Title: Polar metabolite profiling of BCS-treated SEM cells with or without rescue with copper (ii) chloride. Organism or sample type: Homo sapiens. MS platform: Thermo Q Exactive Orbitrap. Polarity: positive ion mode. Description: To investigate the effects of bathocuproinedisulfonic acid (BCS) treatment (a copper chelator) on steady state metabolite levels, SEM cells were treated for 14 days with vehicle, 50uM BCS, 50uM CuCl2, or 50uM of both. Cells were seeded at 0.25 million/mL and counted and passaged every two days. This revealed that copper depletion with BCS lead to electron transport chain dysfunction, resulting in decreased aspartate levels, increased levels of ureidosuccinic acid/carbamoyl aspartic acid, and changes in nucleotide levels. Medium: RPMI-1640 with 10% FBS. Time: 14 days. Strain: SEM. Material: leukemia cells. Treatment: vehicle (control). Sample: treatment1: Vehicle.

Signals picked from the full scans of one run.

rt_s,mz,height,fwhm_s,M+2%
246,414.050,1.6e5,12,-
246,205.191,9.7e4,7,-
246,154.050,8.3e4,9,-
246,287.221,8.1e4,55,-
246,489.001,7.6e4,7,-
246,90.218,6.8e4,20,-
246,201.039,6.3e4,17,-
246,126.091,6.3e4,13,-
246,156.138,5.8e4,15,-
246,197.128,5.7e4,15,-
247,112.039,6.4e5,13,-
247,441.433,1.4e5,20,-
247,382.999,1.2e5,23,-
247,235.169,8.6e4,10,-
247,413.022,6.7e4,7,-
247,189.123,6.4e4,7,-
249,225.039,3.1e5,55,-
249,363.106,1.7e5,9,-
249,119.085,8.0e4,25,-
249,293.174,7.8e4,20,-
249,261.242,7.6e4,25,-
249,102.091,7.5e4,22,-
249,157.086,7.4e4,25,-
249,459.974,7.4e4,32,-
249,818.926,6.4e4,13,-
249,247.226,5.8e4,17,-
250,260.076,2.0e5,42,-
250,90.108,1.5e5,9,-
250,436.932,1.4e5,45,-
250,79.021,9.9e4,51,-
250,194.084,8.4e4,44,-
250,194.052,6.6e4,29,-
250,143.107,6.5e4,22,-
250,158.100,6.1e4,7,-
250,198.112,5.7e4,10,-
252,304.247,1.3e5,126,-
252,181.122,9.5e4,57,-
252,257.149,8.4e4,28,-
252,330.336,7.3e4,29,-
252,161.038,6.1e4,9,-
